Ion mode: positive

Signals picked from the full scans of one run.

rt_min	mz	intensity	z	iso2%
12.13	100.015	1.4e1	-	-
12.13	243.898	1.2e1	-	-
12.13	102.136	6.1e0	-	-
12.13	109.527	5.1e0	-	-
12.13	291.258	1.5e1	-	-
12.13	179.000	1.2e1	-	-
12.13	367.350	9.1e0	-	-
12.14	313.246	2.3e1	-	-
12.14	468.413	1.4e1	-	-
12.14	597.312	1.1e1	-	-
12.14	262.153	7.1e0	-	-
12.15	411.360	1.4e1	-	-
12.15	101.102	5.3e0	-	-
12.16	110.023	3.7e1	-	-
12.16	143.969	3.7e1	-	-
12.16	424.380	3.3e1	-	-
12.16	579.312	2.3e1	-	-
12.16	446.335	9.1e0	-	-
12.17	440.369	4.6e1	-	-
12.17	396.342	3.2e1	-	-
12.17	291.269	1.8e1	-	-
12.18	423.343	2.5e1	-	-
12.19	117.965	1.5e1	-	-
12.19	223.995	1.5e1	-	-
12.19	261.234	1.1e1	-	-
12.19	169.981	6.4e0	-	-
12.20	138.979	9.1e0	-	-
12.21	185.998	1.1e1	-	-
12.22	112.523	2.0e1	-	-
12.22	165.994	1.8e1	-	-
12.23	143.964	3.5e1	-	-
12.24	579.308	2.8e1	-	-
12.24	371.282	2.0e1	-	-
12.24	651.237	6.1e0	-	-
12.24	149.030	6.1e0	-	-
12.24	283.236	5.2e0	-	-
12.24	101.072	1.4e1	-	-
12.24	112.972	5.9e0	-	-
12.25	371.292	1.9e1	-	-
12.27	415.312	1.8e1	-	-
12.28	141.002	2.6e1	-	-
12.28	350.324	1.1e1	-	-
12.28	644.509	5.1e0	-	-
12.29	101.507	6.1e0	-	-
12.30	113.020	2.2e1	-	-
12.30	600.468	6.1e0	-	-
12.30	154.006	5.1e0	-	-
12.31	522.356	4.2e1	-	-
12.31	145.957	1.0e1	-	-
12.33	113.970	4.4e1	-	-
12.33	154.977	2.1e1	-	-
12.33	142.994	1.4e1	-	-
12.34	112.966	1.2e1	-	-
12.34	114.018	7.1e0	-	-
12.34	557.469	5.3e0	-	-
12.35	100.016	1.4e1	-	-
12.35	144.991	7.1e0	-	-
12.35	101.018	5.7e0	-	-
12.35	115.967	2.7e1	-	-
12.35	102.094	1.5e1	-	-
12.35	410.808	6.1e0	-	-
12.35	110.975	6.1e0	-	-
12.35	488.376	5.1e0	-	-
12.36	158.972	2.2e1	-	-
12.36	165.994	1.7e1	-	-
12.36	600.462	8.1e0	-	-
12.37	335.264	1.4e1	-	-
12.38	140.999	2.6e1	-	-
12.38	223.999	1.8e1	-	-
12.38	101.076	1.5e1	-	-
12.38	100.012	9.1e0	-	-
12.39	149.032	7.1e0	-	-
12.39	113.517	5.1e0	-	-
12.41	243.894	1.7e1	-	-
12.41	137.970	1.2e1	-	-
12.41	496.340	1.1e1	-	-
12.41	159.974	7.1e0	-	-
12.41	109.969	5.1e0	-	-
12.42	340.384	9.1e0	-	-
12.43	128.955	1.9e1	-	-
12.43	140.964	1.2e1	-	-
12.43	114.973	6.1e0	-	-
12.44	178.995	9.1e0	-	-
12.45	100.018	1.5e1	-	-
12.45	130.974	1.2e1	-	-
12.46	142.969	6.1e0	-	-
12.46	112.520	1.8e1	-	-
12.46	156.996	1.2e1	-	-
12.46	102.096	9.9e0	-	-
12.47	149.966	8.1e0	-	-
12.48	415.231	7.1e0	-	-
12.49	117.964	1.4e1	-	-
12.49	100.960	8.1e0	-	-
12.50	115.971	2.9e1	-	-
12.50	468.402	1.6e1	-	-
12.51	142.994	1.2e1	-	-
12.51	112.961	1.1e1	-	-
12.51	242.891	8.1e0	-	-
12.52	145.962	1.8e1	-	-
12.52	512.423	1.6e1	-	-
12.52	201.012	1.5e1	-	-
12.52	112.970	9.1e0	-	-
12.52	102.129	9.1e0	-	-
12.52	100.015	1.4e1	-	-
12.53	101.971	7.1e0	-	-
12.54	276.059	7.1e0	-	-
12.55	243.891	2.1e1	-	-
12.56	523.373	2.5e1	-	-
12.56	141.005	2.3e1	-	-
12.56	125.969	1.1e1	-	-
12.56	254.900	6.0e0	-	-
12.57	143.965	4.0e1	-	-
12.57	224.002	1.8e1	-	-
12.57	140.955	9.3e0	-	-
12.57	512.431	2.5e1	-	-
12.57	101.018	6.1e0	-	-
12.59	201.016	1.3e1	-	-
12.60	149.030	2.9e1	-	-
12.60	128.957	2.0e1	-	-
12.60	258.892	6.1e0	-	-
12.60	182.193	6.1e0	-	-
12.60	249.917	5.1e0	-	-
12.61	113.970	4.5e1	-	-
12.61	223.997	2.5e1	-	-
12.61	112.965	8.1e0	-	-
12.62	101.514	1.2e1	-	-
12.62	128.951	1.1e1	-	-
12.62	110.523	6.1e0	-	-
12.62	451.372	1.4e1	-	-
12.62	245.884	9.1e0	-	-
12.64	111.524	4.3e1	-	-
12.64	102.516	6.1e0	-	-
12.64	114.978	5.7e0	-	-
12.65	243.888	1.9e1	-	-
12.65	469.394	6.1e0	-	-
12.66	110.023	3.9e1	-	-
12.66	108.964	9.0e0	-	-
12.67	138.987	1.0e1	-	-
12.67	169.982	6.1e0	-	-
12.68	165.996	2.2e1	-	-
12.69	473.348	3.3e1	-	-
12.69	491.282	1.7e1	-	-
12.70	509.296	2.4e1	-	-
12.70	130.976	1.1e1	-	-
12.71	429.334	3.9e1	-	-
12.71	185.995	1.1e1	-	-
12.71	179.000	8.7e0	-	-
12.73	145.964	2.0e1	-	-
12.73	100.015	1.8e1	-	-
12.73	144.995	1.2e1	-	-
12.73	102.094	1.1e1	-	-
12.73	145.960	1.9e1	-	-
12.73	130.971	8.1e0	-	-
12.74	407.351	1.8e1	-	-
12.74	137.968	1.7e1	-	-
12.75	159.976	8.1e0	-	-
12.76	473.358	3.4e1	-	-
12.76	100.964	8.1e0	-	-
12.76	108.029	5.1e0	-	-
12.77	101.072	1.2e1	-	-
12.78	223.998	1.9e1	-	-
12.79	468.398	2.1e1	-	-
12.79	114.015	7.1e0	-	-
12.79	151.991	5.1e0	-	-
12.79	186.986	2.8e1	-	-
12.80	142.997	1.5e1	-	-
12.80	492.276	6.1e0	-	-
12.81	140.958	1.3e1	-	-
12.82	182.977	4.1e1	-	-
12.82	102.131	7.1e0	-	-
12.82	273.180	7.1e0	-	-
12.82	109.977	5.1e0	-	-
12.83	338.287	1.7e1	-	-
12.84	141.000	3.3e1	-	-
12.84	115.972	2.6e1	-	-
12.84	241.887	1.9e1	-	-
12.84	143.967	4.4e1	-	-
12.84	430.347	9.1e0	-	-
12.85	143.000	1.1e1	-	-
12.86	137.975	1.7e1	-	-
12.86	101.016	8.7e0	-	-
12.86	130.968	8.1e0	-	-
12.87	117.966	1.8e1	-	-
12.88	429.335	2.9e1	-	-
12.88	101.073	1.3e1	-	-
12.88	163.997	6.1e0	-	-
12.89	125.967	1.2e1	-	-
12.90	429.325	3.0e1	-	-
12.90	142.964	5.7e0	-	-
12.90	108.962	5.1e0	-	-
12.90	110.022	2.9e1	-	-
12.90	112.522	2.8e1	-	-
12.90	111.984	9.5e0	-	-
12.91	128.954	1.3e1	-	-
12.91	286.912	6.1e0	-	-
12.93	156.992	1.2e1	-	-
12.94	115.969	3.3e1	-	-
12.95	113.967	3.3e1	-	-
12.95	153.966	9.1e0	-	-
12.95	101.969	6.6e0	-	-
12.95	110.522	6.1e0	-	-
12.96	243.898	3.0e1	-	-
12.96	178.999	1.3e1	-	-
12.97	127.979	6.1e0	-	-
12.99	223.994	2.3e1	-	-
12.99	101.509	9.1e0	-	-
13.00	143.967	4.8e1	-	-
13.01	140.999	2.8e1	-	-
13.01	386.323	7.1e0	-	-
13.01	509.298	1.8e1	-	-
13.01	526.439	6.1e0	-	-
13.02	102.093	1.9e1	-	-
13.02	614.483	1.1e1	-	-
13.02	124.962	8.0e0	-	-
13.02	242.889	6.1e0	-	-
13.02	101.012	6.1e0	-	-
13.03	241.893	2.2e1	-	-
13.03	158.001	6.1e0	-	-
13.04	143.964	4.8e1	-	-
13.04	137.970	1.1e1	-	-
13.04	394.352	6.1e0	-	-
13.04	108.966	6.1e0	-	-
13.04	895.505	5.1e0	-	-
13.05	142.993	1.7e1	-	-
13.05	140.965	1.5e1	-	-
13.05	149.030	1.0e1	-	-
13.05	201.016	8.1e0	-	-
13.05	102.133	5.4e0	-	-
13.06	154.979	2.6e1	-	-
13.06	272.898	6.1e0	-	-
13.07	113.968	2.8e1	-	-
13.08	417.237	1.2e1	-	-
13.08	125.973	1.0e1	-	-
13.09	102.514	7.1e0	-	-
13.09	124.966	5.1e0	-	-
13.10	161.980	6.1e0	-	-
13.11	140.961	1.8e1	-	-
13.11	100.013	1.2e1	-	-
13.11	101.512	9.1e0	-	-
13.11	128.957	7.1e0	-	-
13.12	114.973	6.1e0	-	-
13.12	156.999	6.1e0	-	-
13.13	241.893	2.5e1	-	-
13.13	224.003	2.2e1	-	-
13.13	101.962	6.1e0	-	-
13.14	137.972	1.4e1	-	-
13.14	124.955	9.1e0	-	-
13.15	155.006	1.3e1	-	-
13.15	101.014	9.9e0	-	-
13.15	418.250	7.1e0	-	-
13.15	111.982	5.9e0	-	-
13.16	101.077	1.3e1	-	-
13.17	186.986	3.1e1	-	-
13.17	102.128	7.1e0	-	-
13.17	145.963	2.8e1	-	-
13.17	243.896	2.5e1	-	-
13.17	102.097	1.5e1	-	-
13.19	531.406	1.8e1	-	-
13.21	101.072	1.5e1	-	-
13.21	128.964	1.2e1	-	-
13.21	313.916	8.9e0	-	-
13.21	112.969	8.4e0	-	-
13.22	141.000	3.6e1	-	-
13.22	167.991	8.1e0	-	-
13.23	114.022	1.1e1	-	-
13.23	102.133	7.1e0	-	-
13.23	100.014	1.9e1	-	-
13.24	115.968	3.1e1	-	-
13.24	492.287	9.7e0	-	-
13.24	149.027	7.1e0	-	-
13.25	223.999	2.6e1	-	-
13.26	143.965	3.7e1	-	-
13.26	186.983	2.8e1	-	-
13.28	113.970	3.7e1	-	-
13.28	125.983	5.2e0	-	-
13.28	337.288	3.9e1	-	-
13.28	270.106	3.0e1	-	-
13.28	487.357	1.6e1	-	-
13.29	182.972	4.1e1	-	-
13.29	466.273	2.0e1	-	-
13.29	107.075	6.1e0	-	-
13.30	291.611	1.1e1	-	-
13.30	114.017	6.7e0	-	-
13.30	151.990	6.4e0	-	-
13.31	143.000	2.4e1	-	-
13.31	965.543	1.0e1	-	-
13.32	465.402	7.1e0	-	-
13.34	491.289	2.9e1	-	-
13.34	157.002	1.0e1	-	-
13.34	108.969	6.1e0	-	-
13.34	539.208	4.8e1	-	-
13.34	505.262	4.6e1	-	-
13.34	448.258	1.7e1	-	-
13.34	256.930	1.4e1	-	-
13.35	114.021	9.1e0	-	-
13.35	565.238	8.1e0	-	-
13.35	538.204	6.1e0	-	-
13.36	302.987	2.5e1	-	-
13.36	100.017	1.9e1	-	-
13.36	570.472	1.0e1	-	-
13.36	965.568	8.1e0	-	-
13.37	101.973	6.1e0	-	-
13.38	143.963	4.7e1	-	-
13.38	337.283	4.5e1	-	-
13.38	130.966	5.5e0	-	-
13.38	124.965	5.1e0	-	-
13.39	186.987	3.3e1	-	-
13.39	178.997	1.2e1	-	-
13.39	156.995	9.2e0	-	-
13.39	542.195	6.1e0	-	-
13.39	101.078	1.6e1	-	-
13.39	102.132	9.1e0	-	-
13.39	101.513	9.1e0	-	-
13.40	113.020	3.1e1	-	-
13.41	145.961	2.2e1	-	-
13.41	100.962	1.0e1	-	-
13.42	505.268	3.4e1	-	-
13.42	241.894	2.9e1	-	-
13.42	541.199	2.4e1	-	-
13.42	537.201	1.7e1	-	-
13.43	115.972	3.2e1	-	-
13.43	224.000	2.0e1	-	-
13.43	224.996	6.1e0	-	-
13.44	113.024	2.6e1	-	-
13.45	243.897	3.4e1	-	-
13.45	473.277	1.7e1	-	-
13.46	483.289	3.5e1	-	-
13.46	448.274	1.6e1	-	-
13.46	153.963	6.1e0	-	-
13.47	101.074	2.1e1	-	-
13.47	256.925	1.4e1	-	-
13.49	182.974	4.2e1	-	-
13.49	313.909	1.6e1	-	-
13.50	466.275	2.4e1	-	-
13.50	270.601	9.1e0	-	-
13.50	154.970	2.0e1	-	-
13.51	312.269	4.8e1	-	-
13.51	186.981	3.0e1	-	-
13.51	154.974	1.6e1	-	-
13.51	100.962	8.7e0	-	-
13.52	578.211	1.0e1	-	-
13.53	182.971	3.9e1	-	-
13.53	156.994	1.0e1	-	-
13.53	178.994	7.1e0	-	-
13.54	141.004	4.1e1	-	-
13.54	302.988	3.2e1	-	-
13.54	185.995	8.0e0	-	-
13.55	539.201	3.9e1	-	-
13.55	145.963	3.0e1	-	-
13.55	483.279	2.6e1	-	-
13.55	448.267	2.0e1	-	-
13.55	443.343	1.5e1	-	-
13.55	245.888	1.2e1	-	-
13.55	137.974	1.1e1	-	-
13.55	114.017	1.0e1	-	-
13.55	286.910	9.1e0	-	-
13.55	111.121	8.1e0	-	-
13.56	337.286	2.6e1	-	-
13.56	141.964	3.3e1	-	-
13.57	491.294	1.6e1	-	-
13.57	685.132	1.0e1	-	-
13.57	183.966	9.1e0	-	-
13.57	579.207	6.1e0	-	-
13.58	509.284	1.1e1	-	-
13.59	101.078	1.7e1	-	-
13.59	102.096	6.1e0	-	-
13.60	141.000	3.5e1	-	-
13.60	141.988	2.9e1	-	-
13.60	158.970	1.9e1	-	-
13.60	112.972	6.8e0	-	-
13.61	186.989	3.6e1	-	-
13.61	138.986	1.4e1	-	-
13.63	110.021	2.3e1	-	-
13.63	245.888	1.9e1	-	-
13.63	165.995	1.6e1	-	-
13.63	702.561	6.1e0	-	-
13.64	140.957	9.7e0	-	-
13.64	125.971	8.1e0	-	-
13.65	270.107	2.7e1	-	-
13.65	290.620	2.0e1	-	-
13.65	537.204	1.4e1	-	-
13.65	575.428	8.1e0	-	-
13.66	140.998	4.2e1	-	-
13.66	483.277	2.8e1	-	-
13.66	154.968	1.2e1	-	-
13.67	448.267	1.8e1	-	-
13.67	304.989	9.8e0	-	-
13.67	542.199	6.9e0	-	-
13.67	178.997	6.1e0	-	-
13.67	101.014	1.5e1	-	-
13.68	110.026	2.3e1	-	-
13.68	102.130	8.1e0	-	-
13.68	102.094	8.1e0	-	-
13.69	447.268	4.3e1	-	-
13.69	154.975	1.9e1	-	-
13.69	540.209	9.1e0	-	-
13.70	312.276	2.9e1	-	-
13.70	113.021	2.9e1	-	-
13.70	336.336	1.1e1	-	-
13.70	746.547	8.0e0	-	-
